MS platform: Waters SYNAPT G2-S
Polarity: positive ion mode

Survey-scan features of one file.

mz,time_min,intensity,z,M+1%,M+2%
284.296,7.79,1.3e3,-,-,-
646.475,7.81,6.3e3,1,46,13
690.501,7.81,5.6e3,-,-,-
734.528,7.81,4.9e3,1,39,-
426.344,7.81,3.6e3,1,30,-
412.177,7.81,2.2e3,-,-,-
392.213,7.81,1.8e3,-,-,-
480.215,7.81,1.7e3,-,-,-
471.361,7.83,2.1e3,-,-,-
341.019,7.83,1.6e3,-,-,-
702.502,7.83,1.3e3,1,45,-
387.273,7.83,1.3e3,-,-,-
410.337,7.83,1.2e3,-,-,-
279.233,7.84,9.3e3,-,-,-
316.322,7.86,5.0e3,-,-,-
493.355,7.93,1.9e3,-,-,-
471.342,7.93,1.5e3,2,51,-
540.409,7.93,1.5e3,-,-,-
790.590,7.93,1.5e3,1,56,-
296.259,7.93,1.5e3,-,-,-
881.625,7.93,1.4e3,-,-,-
207.033,7.95,2.7e3,-,-,-
924.649,7.95,2.1e3,1,52,-
462.828,7.95,1.3e3,2,76,-
304.301,7.96,3.6e4,1,24,-
617.468,7.96,4.6e3,-,-,-
573.442,7.96,4.3e3,-,-,-
505.315,7.96,1.8e3,-,-,-
214.217,7.98,1.8e3,-,-,-
276.269,8.00,8.5e3,1,27,-
258.280,8.00,6.8e3,1,20,-
467.359,8.00,3.5e3,1,47,-
515.367,8.00,2.2e3,2,58,-
581.406,8.00,1.5e3,2,57,-
440.815,8.00,1.5e3,-,-,-
637.394,8.00,1.4e3,-,-,-
177.113,8.00,1.4e3,-,-,-
445.315,8.02,2.6e3,-,-,-
313.075,8.02,2.0e3,-,-,-
549.341,8.02,1.7e3,1,27,-
593.368,8.02,1.6e3,-,-,-
433.169,8.02,1.4e3,1,47,-
603.422,8.02,1.4e3,-,-,-
133.087,8.03,1.9e3,-,-,-
559.394,8.03,1.8e3,2,47,-
537.381,8.03,1.8e3,2,61,-
297.243,8.03,1.6e3,-,-,-
449.328,8.03,1.3e3,-,-,-
748.544,8.05,8.3e3,1,38,13
836.597,8.05,4.6e3,1,42,-
880.623,8.05,3.1e3,-,-,-
968.676,8.05,1.4e3,-,-,-
618.471,8.05,1.4e3,-,-,-
1012.702,8.05,1.4e3,-,-,-
484.386,8.07,1.2e4,-,-,-
660.491,8.07,1.1e4,1,39,-
195.123,8.07,1.6e3,-,-,-
461.289,8.07,1.5e3,-,-,-
440.359,8.08,7.7e3,1,28,-
792.570,8.08,6.5e3,1,52,15
587.368,8.08,3.2e3,2,67,-
675.420,8.08,2.6e3,2,65,-
741.460,8.08,1.3e3,-,-,-
528.412,8.10,1.3e4,1,31,-
616.465,8.10,1.2e4,-,-,-
704.517,8.10,8.8e3,1,40,-
609.381,8.10,3.5e3,2,74,-
565.355,8.10,3.1e3,2,60,-
653.408,8.10,3.0e3,2,58,-
543.342,8.10,2.7e3,2,59,-
1068.650,8.10,2.2e3,1,66,-
489.341,8.10,1.9e3,-,-,-
533.368,8.10,1.4e3,-,-,-
572.439,8.13,1.3e4,-,-,-
357.171,8.13,9.6e3,1,37,11
379.307,8.13,7.3e3,1,25,-
631.394,8.13,4.1e3,2,62,-
239.093,8.13,3.9e3,1,22,-
485.389,8.13,3.9e3,-,-,-
153.004,8.13,2.7e3,-,-,-
521.329,8.13,2.4e3,2,53,-
228.233,8.13,2.2e3,-,-,-
357.262,8.13,1.9e3,-,-,-
511.386,8.13,1.8e3,-,-,-
195.030,8.13,1.7e3,-,-,-
647.493,8.13,1.7e3,1,40,-
1112.676,8.13,1.7e3,1,69,-
672.413,8.13,1.7e3,-,-,-
179.035,8.13,1.4e3,-,-,-
621.419,8.13,1.3e3,-,-,-
555.412,8.13,1.3e3,-,-,-
423.333,8.15,5.6e3,1,30,-
335.280,8.15,5.0e3,-,-,-
936.571,8.15,4.3e3,1,57,-
892.544,8.15,4.2e3,1,57,19
848.518,8.15,3.9e3,1,57,-
1024.624,8.15,2.8e3,1,55,-
716.439,8.15,2.4e3,-,-,-
848.632,8.15,1.2e3,-,-,-
980.597,8.16,3.8e3,1,58,20
804.492,8.16,3.5e3,1,51,20
401.288,8.16,2.8e3,-,-,-
396.333,8.16,2.3e3,-,-,-
399.252,8.18,1.6e4,-,-,-
760.465,8.18,2.8e3,1,50,-
339.161,8.18,2.3e3,1,35,-
429.101,8.18,1.6e3,-,-,-
421.230,8.18,1.3e3,-,-,-
429.284,8.18,1.2e3,-,-,-
644.460,8.20,7.1e3,1,38,-
688.487,8.20,5.0e3,1,35,-
732.513,8.20,3.3e3,1,41,-
363.312,8.20,2.8e3,-,-,-
600.434,8.22,6.9e3,1,56,19
473.311,8.22,4.9e3,1,30,-
451.329,8.22,2.1e3,-,-,-
776.540,8.22,1.7e3,1,43,-
517.336,8.23,8.0e3,1,24,-
495.354,8.23,6.9e3,-,-,-
227.202,8.23,4.1e3,-,-,-
512.382,8.23,2.7e3,-,-,-
533.311,8.23,2.2e3,-,-,-
577.336,8.23,2.2e3,1,35,-
621.362,8.23,2.1e3,-,-,-
649.416,8.23,1.8e3,-,-,-
746.558,8.23,1.2e3,-,-,-
556.408,8.25,6.6e3,1,31,-
561.363,8.25,5.5e3,1,31,-
539.380,8.25,5.0e3,-,-,-
330.338,8.25,4.2e3,-,-,-
605.389,8.25,3.2e3,1,29,-
583.408,8.25,2.0e3,-,-,-
429.320,8.25,1.8e3,-,-,-
500.363,8.25,1.4e3,2,51,-
290.285,8.27,2.5e3,-,-,-
374.364,8.27,2.2e3,-,-,-
588.418,8.27,1.2e3,-,-,-
894.639,8.28,2.9e3,1,50,-
522.376,8.28,1.9e3,2,48,-
519.331,8.28,1.7e3,-,-,-
543.431,8.30,4.2e3,-,-,-
851.616,8.30,2.0e3,-,-,-
938.666,8.30,1.8e3,1,49,-
566.401,8.30,1.4e3,2,67,-
293.296,8.30,1.3e3,-,-,-
806.586,8.32,5.1e3,1,44,-
675.510,8.32,3.4e3,1,33,-
695.434,8.32,1.8e3,-,-,-
982.692,8.32,1.2e3,-,-,-
332.333,8.34,4.1e4,1,23,-
762.560,8.34,6.8e3,1,43,-
356.354,8.34,2.4e3,-,-,-
341.019,8.34,1.7e3,-,-,-
478.350,8.34,1.5e3,-,-,-
850.613,8.37,3.6e3,-,-,-
753.429,8.37,2.6e3,-,-,-
475.305,8.37,1.5e3,-,-,-
651.410,8.37,1.3e3,1,45,-
630.481,8.39,9.8e3,1,38,-
454.376,8.39,7.8e3,1,30,-
499.405,8.39,3.4e3,1,25,-
709.407,8.39,3.1e3,1,39,-
280.145,8.39,1.6e3,-,-,-
586.454,8.40,1.1e4,1,33,8
718.533,8.40,7.8e3,1,40,12
286.221,8.40,4.2e3,-,-,-
410.349,8.40,2.5e3,-,-,-
542.428,8.42,1.2e4,-,-,-
674.507,8.42,9.5e3,-,-,-
393.322,8.42,7.1e3,1,31,8
349.296,8.42,5.3e3,-,-,-
371.278,8.42,2.2e3,-,-,-
702.512,8.42,2.1e3,-,-,-
563.358,8.42,1.8e3,-,-,-
525.401,8.42,1.2e3,-,-,-
498.402,8.44,1.1e4,-,-,-
437.349,8.44,4.9e3,1,43,-
481.375,8.44,2.5e3,-,-,-
547.395,8.44,1.4e3,1,42,-
607.384,8.44,1.3e3,-,-,-
415.305,8.47,3.0e3,1,37,-
459.331,8.47,2.6e3,1,33,-
526.416,8.47,2.6e3,-,-,-
503.357,8.47,2.2e3,-,-,-
570.442,8.47,1.9e3,-,-,-
341.007,8.47,1.8e3,-,-,-
766.536,8.47,1.5e3,-,-,-
431.279,8.47,1.3e3,-,-,-
332.333,8.48,1.4e5,1,23,-
227.202,8.48,3.6e3,-,-,-
240.270,8.48,3.2e3,-,-,-
727.454,8.48,1.7e3,1,38,-
678.481,8.48,1.5e3,-,-,-
327.252,8.48,1.3e3,-,-,-
402.360,8.50,1.1e4,1,26,-
575.105,8.50,3.6e3,-,-,-
722.508,8.50,1.5e3,1,33,-
556.445,8.50,1.4e3,-,-,-
634.454,8.52,2.4e3,-,-,-
546.402,8.54,3.5e3,-,-,-
